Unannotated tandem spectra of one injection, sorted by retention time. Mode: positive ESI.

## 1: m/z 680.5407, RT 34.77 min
**abundant (>40%)** 680.5432
**low abundance (<10%)** 678.5432 / 665.5334 / 664.5654 / 663.4708 / 661.4943 / 657.4154 / 509.3007 / 474.3546 / 439.1713 / 403.3401 / 383.1586 / 369.3875 / 359.3297 / 345.3105 / 341.3409 / 340.3607 / 339.3131 / 334.2711 / 331.2719 / 324.2299 / 323.2137 / 311.3095 / 299.2487 / 283.2760 / 271.2643 / 131.0871 / 95.0818

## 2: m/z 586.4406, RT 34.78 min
**abundant (>40%)** 586.4419 / 530.3817
**less abundant (10-40%)** 584.5251 / 583.4995 / 531.3879 / 475.3173 / 474.3203 / 418.2511 / 362.1938 / 307.1305 / 306.1323
**low abundance (<10%)** 584.8318 / 569.4915 / 532.3915 / 464.4096 / 441.3076 / 413.3686 / 372.2090 / 371.2238 / 342.2093 / 297.2827 / 291.2382 / 289.1261 / 250.0662 / 148.1183 / 121.0611 / 111.0870 / 110.0735

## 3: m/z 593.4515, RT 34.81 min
**abundant (>40%)** 591.5776 / 591.3516 / 579.4897 / 387.3463 / 385.3656 / 343.3279 / 341.3356 / 333.2047 / 299.2965 / 271.2613
**less abundant (10-40%)** 569.2961 / 529.3647 / 513.3871 / 503.3340 / 464.2788 / 434.2275 / 427.3289 / 377.2086 / 373.7083 / 366.3754 / 355.2205 / 353.2165 / 327.3159 / 309.2178 / 300.2953 / 289.1536 / 117.1229 / 115.0970

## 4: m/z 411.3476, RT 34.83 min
**abundant (>40%)** 411.3490
**low abundance (<10%)** 409.3559 / 409.1785 / 409.0948 / 315.1488 / 244.7205 / 196.9553 / 171.0687 / 133.0949 / 92.0499

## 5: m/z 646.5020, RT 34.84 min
**abundant (>40%)** 646.5009
**low abundance (<10%)** 644.7626 / 644.5222 / 643.5563 / 609.4319 / 608.4419 / 586.4274 / 553.2125 / 489.4279 / 466.4516 / 459.2798 / 119.0848

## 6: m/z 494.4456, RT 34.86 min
**abundant (>40%)** 494.4477 / 329.3062 / 271.2636
**less abundant (10-40%)** 330.3077 / 103.0735
**low abundance (<10%)** 492.4173 / 477.4191 / 387.3462 / 347.3234 / 287.2542 / 283.1740 / 272.2651 / 117.0946 / 113.1365 / 111.1202 / 97.1001

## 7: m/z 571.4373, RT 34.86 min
**abundant (>40%)** 371.2293
**less abundant (10-40%)** 553.4523 / 547.3465 / 535.4827 / 503.3036 / 419.1929 / 372.2503 / 353.2116 / 346.3012 / 341.3407 / 297.3170 / 287.1918 / 265.1774 / 221.1515
**low abundance (<10%)** 569.4598 / 568.5065 / 553.1929 / 552.5447 / 532.4416 / 447.3916 / 397.2627 / 385.3857 / 383.2290 / 328.2222 / 309.1776 / 302.1596 / 273.6985 / 134.0368

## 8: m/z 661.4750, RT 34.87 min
**abundant (>40%)** 661.4742
**less abundant (10-40%)** 659.5175
**low abundance (<10%)** 658.7891 / 658.5186 / 642.4773 / 607.4013 / 602.4629 / 562.4862 / 491.3880 / 479.3461 / 460.2695 / 459.4014 / 423.3850 / 418.2545 / 407.2986 / 403.3148 / 400.3766 / 399.3868 / 375.1927 / 341.3257 / 328.0918 / 315.2147 / 299.7599 / 285.7325 / 285.2985 / 283.2916 / 283.2155 / 276.0863

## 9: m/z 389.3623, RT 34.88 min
**abundant (>40%)** 374.3430 / 304.2245 / 276.1736 / 107.0658
**less abundant (10-40%)** 387.6963 / 387.2924 / 372.9668 / 372.3777 / 371.2330 / 359.1823 / 338.3026 / 318.0951 / 306.2015 / 302.1771 / 279.0937 / 137.0992 / 122.0406
**low abundance (<10%)** 290.9454

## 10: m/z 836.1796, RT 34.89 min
**abundant (>40%)** 369.3771 / 341.3405
**less abundant (10-40%)** 836.1834 / 796.4902 / 682.9780 / 679.4189 / 669.5483 / 613.3531 / 583.5131 / 537.4303 / 515.4728 / 484.3462 / 483.4198 / 425.3024 / 400.3710 / 399.4035 / 387.3966 / 359.3520 / 357.3622 / 343.3695 / 342.3298 / 341.7710 / 311.3312 / 309.2018 / 298.7495 / 298.2867 / 291.2295 / 136.0644

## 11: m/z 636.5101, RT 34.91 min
**abundant (>40%)** 301.2753
**less abundant (10-40%)** 359.3154
**low abundance (<10%)** 634.6076 / 623.5289 / 475.3956 / 417.3725 / 319.2833 / 317.2701 / 315.2832 / 269.2603

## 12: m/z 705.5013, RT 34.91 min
**abundant (>40%)** 705.5001
**less abundant (10-40%)** 703.5283
**low abundance (<10%)** 702.4954 / 680.6281 / 657.4933 / 587.8962 / 547.2864 / 528.4695 / 507.3382 / 503.2864 / 495.2552 / 428.4055 / 401.4247 / 370.3655 / 369.3727 / 353.2316 / 328.7474 / 313.1850 / 312.3360 / 311.3279 / 309.2298 / 291.2170 / 283.2606 / 280.1992 / 154.0698 / 117.0928 / 109.0936 / 99.1070

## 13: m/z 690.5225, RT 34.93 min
**abundant (>40%)** 690.5303
**low abundance (<10%)** 688.8416 / 688.5891 / 687.5741 / 686.5696 / 672.5294 / 654.5070 / 653.4917 / 589.4102 / 535.2495 / 504.3466 / 503.3022 / 484.3934 / 401.8019 / 388.2567 / 387.2386 / 369.2304 / 367.2627 / 341.3536 / 309.2776 / 301.2969 / 298.2229 / 287.2076 / 283.1774 / 279.1660 / 255.2341 / 102.1346 / 101.0547

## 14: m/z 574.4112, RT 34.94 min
**abundant (>40%)** 572.5078 / 571.4532 / 372.2434 / 313.2388
**less abundant (10-40%)** 572.3528 / 569.3150 / 548.4554 / 543.3879 / 542.3358 / 525.3066 / 488.3711 / 470.4010 / 465.4498 / 438.2769 / 429.4095 / 425.3429 / 391.2963 / 389.2092 / 373.2892 / 342.3547 / 304.2285 / 298.3459 / 292.7018 / 283.2513 / 123.1207 / 109.1076 / 99.0943 / 91.0500

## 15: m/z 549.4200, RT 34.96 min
**abundant (>40%)** 547.5052 / 535.4639 / 343.3237 / 298.3482 / 285.2777
**less abundant (10-40%)** 534.5052 / 527.4124 / 506.3763 / 492.4767 / 480.3698 / 477.4366 / 473.3911 / 430.3924 / 406.7559 / 397.2780 / 383.3158 / 379.3174 / 349.2558 / 347.2682 / 341.3266 / 333.1805 / 299.3115 / 296.3595 / 296.1854 / 149.1194 / 117.0821 / 102.1205 / 97.1174

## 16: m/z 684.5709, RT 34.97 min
**abundant (>40%)** 684.5702
**low abundance (<10%)** 667.5648 / 519.4308 / 480.3972 / 479.3990 / 435.3650 / 373.3325 / 330.3120 / 329.3043 / 323.2180 / 286.2838 / 285.2783 / 265.1609 / 117.0919 / 101.0646

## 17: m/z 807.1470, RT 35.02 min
**abundant (>40%)** 341.3467
**less abundant (10-40%)** 708.5782 / 689.5906 / 561.4764 / 544.3854 / 516.5078 / 487.3219 / 476.4310 / 458.4153 / 447.3158 / 427.4089 / 400.4001 / 399.3862 / 369.3705 / 356.3005 / 342.3487 / 337.7509 / 332.2397 / 317.2118 / 311.3315 / 311.1963 / 309.3710 / 298.2563 / 295.7749 / 292.2249 / 291.2133 / 287.3285 / 283.2905

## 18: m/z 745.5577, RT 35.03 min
**abundant (>40%)** 745.5505 / 743.5836 / 742.6169 / 341.3441
**less abundant (10-40%)** 729.5541 / 725.5596 / 541.4268 / 540.4209 / 475.3782 / 465.3379 / 458.4198 / 435.3896 / 407.3218 / 399.3818 / 378.2895 / 369.3836 / 366.2933 / 352.1723 / 351.2420 / 349.2659 / 342.3548 / 329.2934 / 313.3487 / 306.7545 / 291.2225 / 284.2676 / 283.2965 / 270.7728

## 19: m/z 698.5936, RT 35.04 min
**abundant (>40%)** 696.5958 / 681.5460 / 391.3436 / 373.3308 / 315.2954 / 285.2895
**less abundant (10-40%)** 695.5533 / 685.5069 / 684.5334 / 683.5415 / 682.5949 / 649.3957 / 621.4601 / 503.3070 / 449.3672 / 431.3581 / 401.3048 / 374.3276 / 369.3986 / 341.3292 / 329.3080 / 316.2868 / 311.3325 / 286.2787 / 283.2698 / 147.1879 / 107.0845 / 97.0766

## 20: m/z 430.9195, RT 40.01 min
**abundant (>40%)** 158.9709
**less abundant (10-40%)** 429.3182 / 415.1268 / 399.1167 / 311.2914 / 301.1566 / 294.9359 / 99.0325
**low abundance (<10%)** 429.1786 / 428.4198 / 415.3992 / 400.2708 / 399.6504 / 393.1572 / 389.2997 / 371.2121 / 358.1830 / 355.0869 / 342.1594 / 341.1653 / 339.1696 / 337.2019 / 316.1637 / 304.1492 / 176.9658 / 135.1209 / 95.0787 / 90.9777

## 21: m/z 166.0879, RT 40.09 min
**abundant (>40%)** 105.0737
**less abundant (10-40%)** 150.1111 / 137.0420 / 135.0874 / 120.0897 / 111.0863 / 110.0925 / 106.0732 / 104.0500 / 103.0472 / 102.0515 / 93.0390
**low abundance (<10%)** 118.9969 / 107.0822 / 104.9082 / 95.0820

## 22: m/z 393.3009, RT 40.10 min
**abundant (>40%)** 393.2976
**less abundant (10-40%)** 149.0246
**low abundance (<10%)** 391.3847 / 390.9554 / 379.2881 / 352.9594 / 352.1055 / 351.2856 / 351.0562 / 335.7172 / 334.1753 / 331.0776 / 329.9604 / 329.1654 / 315.1483 / 308.1380 / 293.3508 / 293.1107 / 288.0240 / 281.9509 / 265.0328 / 264.0253 / 260.9058 / 150.0316 / 123.0709 / 121.0292 / 96.0411 / 87.0522

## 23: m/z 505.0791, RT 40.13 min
**abundant (>40%)** 485.8106 / 364.1366 / 301.1384 / 297.2429 / 293.2184 / 267.0184
**less abundant (10-40%)** 463.3624 / 449.2781 / 413.2463 / 393.2850 / 385.1720 / 365.9839 / 365.1428 / 361.0170 / 343.1322 / 334.0921 / 323.0680 / 318.1599 / 317.0252 / 310.0004 / 305.2174 / 302.1553 / 301.9924 / 296.9347 / 296.2509 / 275.1410 / 259.1115 / 256.9954

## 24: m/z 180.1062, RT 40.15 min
**abundant (>40%)** 121.0685 / 103.0536
**less abundant (10-40%)** 118.0384 / 111.0922 / 109.0440 / 104.0751 / 94.0693 / 93.0714 / 91.0485
**low abundance (<10%)** 134.0883 / 126.9528 / 117.0549 / 105.0757 / 96.0617 / 94.8602 / 84.9931

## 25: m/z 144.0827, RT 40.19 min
**abundant (>40%)** 113.0237 / 112.0175
**less abundant (10-40%)** 114.0320 / 104.0479 / 99.0081 / 91.0500

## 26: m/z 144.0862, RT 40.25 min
**abundant (>40%)** 113.0223 / 112.0216
**less abundant (10-40%)** 114.0370 / 99.0065 / 98.0102
**low abundance (<10%)** 117.0044 / 112.1454 / 106.0812

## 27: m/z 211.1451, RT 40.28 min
**abundant (>40%)** 211.1435 / 115.0570 / 114.0936 / 98.0570 / 97.0736
**less abundant (10-40%)** 169.0830 / 167.0898 / 155.0840 / 142.0720 / 141.0500 / 140.0813 / 129.0387 / 125.0692 / 119.0826 / 116.0547 / 107.0811 / 102.0864 / 99.0580 / 91.0452 / 86.0993
**low abundance (<10%)** 191.9588 / 154.0581 / 153.0685 / 152.0670 / 138.0651 / 105.0658 / 103.0470 / 95.0617

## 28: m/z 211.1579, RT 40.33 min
**abundant (>40%)** 115.0559 / 98.0585
**less abundant (10-40%)** 169.0919 / 166.1297 / 142.0511 / 139.0535 / 126.0494 / 121.0716 / 117.0452 / 116.1018 / 111.0505 / 109.0649 / 104.0616 / 99.0612 / 97.0508 / 95.0648 / 91.0493
**low abundance (<10%)** 195.0999 / 150.1303 / 141.0625 / 140.0470 / 127.0868 / 113.0758 / 108.0355 / 106.0641 / 105.0959 / 100.0248 / 72.0055

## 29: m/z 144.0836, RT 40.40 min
**abundant (>40%)** 113.0316 / 112.0171
**less abundant (10-40%)** 126.0384 / 115.0272 / 114.0376 / 91.0581 / 84.0715
**low abundance (<10%)** 125.9131 / 114.8951 / 111.8938

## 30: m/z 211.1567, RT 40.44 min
**abundant (>40%)** 115.0578 / 98.0588
**less abundant (10-40%)** 154.0817 / 140.0577 / 139.1299 / 117.0677 / 107.1003 / 105.0722 / 97.0600 / 91.0504
**low abundance (<10%)** 169.0774 / 168.0661 / 155.0849 / 152.0802 / 139.0527 / 138.1517 / 129.0519 / 126.1280 / 126.0537 / 124.1320 / 116.0727 / 114.1082 / 113.0368 / 110.0913 / 108.1071 / 99.0838 / 95.0908 / 90.0478

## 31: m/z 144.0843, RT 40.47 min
**abundant (>40%)** 113.0278 / 112.0244
**less abundant (10-40%)** 126.0260 / 117.0822 / 99.0386 / 98.0004 / 96.9951 / 95.0014 / 90.0542
**low abundance (<10%)** 126.1169 / 77.9799

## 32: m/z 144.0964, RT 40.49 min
**abundant (>40%)** 113.0308 / 112.0250
**less abundant (10-40%)** 115.0383 / 86.0150
**low abundance (<10%)** 135.9656 / 111.9308

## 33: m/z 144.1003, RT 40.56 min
**abundant (>40%)** 113.0332 / 112.0189
**less abundant (10-40%)** 117.0581
**low abundance (<10%)** 114.1189

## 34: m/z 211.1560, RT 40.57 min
**abundant (>40%)** 98.0578
**less abundant (10-40%)** 169.0757 / 138.1319 / 137.0658 / 115.0571 / 114.0958 / 89.0338
**low abundance (<10%)** 140.1501 / 140.0672 / 139.0577 / 130.0640 / 128.0639 / 127.0891 / 125.0841 / 116.1487 / 116.0473 / 114.9842 / 113.0362 / 110.0945 / 108.0371 / 105.0684 / 99.0593 / 97.1122 / 97.0313 / 96.9662 / 95.0832 / 91.0491 / 86.0904

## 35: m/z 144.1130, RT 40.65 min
**abundant (>40%)** 113.0313
**less abundant (10-40%)** 112.0317 / 99.0764
**low abundance (<10%)** 127.9240 / 127.0363 / 115.8896 / 90.0276

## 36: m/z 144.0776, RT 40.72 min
**abundant (>40%)** 113.0317 / 112.0197 / 98.0066
**less abundant (10-40%)** 115.0739 / 114.0389 / 106.1027 / 100.0231
**low abundance (<10%)** 98.9966

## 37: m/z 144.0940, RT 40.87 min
**abundant (>40%)** 113.0274
**less abundant (10-40%)** 112.9282 / 112.1031 / 112.0188 / 99.0175 / 98.0008
**low abundance (<10%)** 104.0607

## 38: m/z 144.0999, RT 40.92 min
**abundant (>40%)** 113.0272 / 112.0238
**less abundant (10-40%)** 114.0436 / 101.0233

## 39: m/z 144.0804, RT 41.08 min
**abundant (>40%)** 113.0281
**less abundant (10-40%)** 126.0413 / 114.0358 / 112.0372 / 98.0015 / 92.0002
**low abundance (<10%)** 115.1532 / 49.9595

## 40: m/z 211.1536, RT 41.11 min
**abundant (>40%)** 115.0534 / 98.0609
**less abundant (10-40%)** 193.0647 / 140.0515 / 116.0582 / 114.0891 / 110.0856 / 109.0983 / 105.0818 / 97.0656 / 95.0438
**low abundance (<10%)** 193.1302 / 164.0598 / 154.0806 / 139.1271 / 139.0647 / 138.1340 / 133.9747 / 125.0771 / 122.1034 / 119.0527 / 112.0334 / 107.1172 / 106.0639 / 105.0010 / 102.0426 / 101.9992 / 100.0716

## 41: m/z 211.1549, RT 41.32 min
**abundant (>40%)** 115.0576 / 98.0567
**less abundant (10-40%)** 116.0823 / 114.0962 / 114.0346 / 113.0612 / 105.0738 / 97.0724 / 94.0801
**low abundance (<10%)** 168.0911 / 154.0833 / 141.0591 / 139.0847 / 138.1176 / 128.0938 / 125.0665 / 122.1102 / 121.0926 / 111.0638 / 110.0535 / 108.0879 / 107.0612 / 104.0585 / 102.0473 / 96.0789 / 95.0887 / 92.0544 / 89.0351

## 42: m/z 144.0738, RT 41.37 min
**abundant (>40%)** 113.0258 / 112.0185
**less abundant (10-40%)** 127.0432 / 126.0434 / 115.0515 / 99.0236 / 96.9550
**low abundance (<10%)** 132.0523

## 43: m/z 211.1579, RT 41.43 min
**abundant (>40%)** 115.0524 / 98.0589
**less abundant (10-40%)** 140.0473 / 138.1310 / 114.0874 / 112.0273 / 107.0742 / 105.0715 / 103.0503 / 97.0495 / 95.0704
**low abundance (<10%)** 183.1628 / 156.1601 / 154.0669 / 153.0652 / 150.1151 / 139.1238 / 137.0635 / 121.0745 / 119.0833 / 118.0624 / 113.0324 / 110.0581 / 108.0753 / 99.0963 / 94.0526 / 93.0692 / 91.0551

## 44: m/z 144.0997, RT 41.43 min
**abundant (>40%)** 113.0304 / 112.0191
**less abundant (10-40%)** 114.0584 / 113.1093 / 99.0233

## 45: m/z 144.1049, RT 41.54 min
**abundant (>40%)** 113.0283
**less abundant (10-40%)** 126.0714 / 112.0254 / 102.0337
**low abundance (<10%)** 127.1554 / 116.0430 / 113.8475 / 112.9566 / 99.0261

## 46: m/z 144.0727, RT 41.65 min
**abundant (>40%)** 115.0469 / 113.0300 / 112.0253
**low abundance (<10%)** 116.0960

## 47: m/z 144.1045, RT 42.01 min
**abundant (>40%)** 113.0279
**less abundant (10-40%)** 126.0334 / 115.0625 / 114.0388 / 112.0085
**low abundance (<10%)** 92.0464

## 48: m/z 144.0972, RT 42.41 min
**abundant (>40%)** 114.0381 / 113.0381 / 112.0202
**less abundant (10-40%)** 100.1126
**low abundance (<10%)** 115.0516 / 99.9198

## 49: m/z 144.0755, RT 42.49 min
**abundant (>40%)** 113.0281
**less abundant (10-40%)** 126.0396 / 117.0608 / 114.0608 / 112.0372 / 100.0303 / 99.0295
**low abundance (<10%)** 116.9681 / 115.0472 / 113.1031

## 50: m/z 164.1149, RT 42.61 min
**abundant (>40%)** 105.0699
**less abundant (10-40%)** 106.0704 / 103.0574
**low abundance (<10%)** 123.1047 / 121.0608 / 107.1049 / 94.0383

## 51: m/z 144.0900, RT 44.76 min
**abundant (>40%)** 113.0286
**less abundant (10-40%)** 126.0384 / 112.0290 / 99.0188
**low abundance (<10%)** 127.1151

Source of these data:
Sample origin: Micromonospora craterilacus
MS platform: micrOTOF-Q II
Preparation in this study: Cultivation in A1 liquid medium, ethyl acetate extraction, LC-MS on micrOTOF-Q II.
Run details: material: culture extract; extract: ethyl acetate; medium: A1 liquid medium
Data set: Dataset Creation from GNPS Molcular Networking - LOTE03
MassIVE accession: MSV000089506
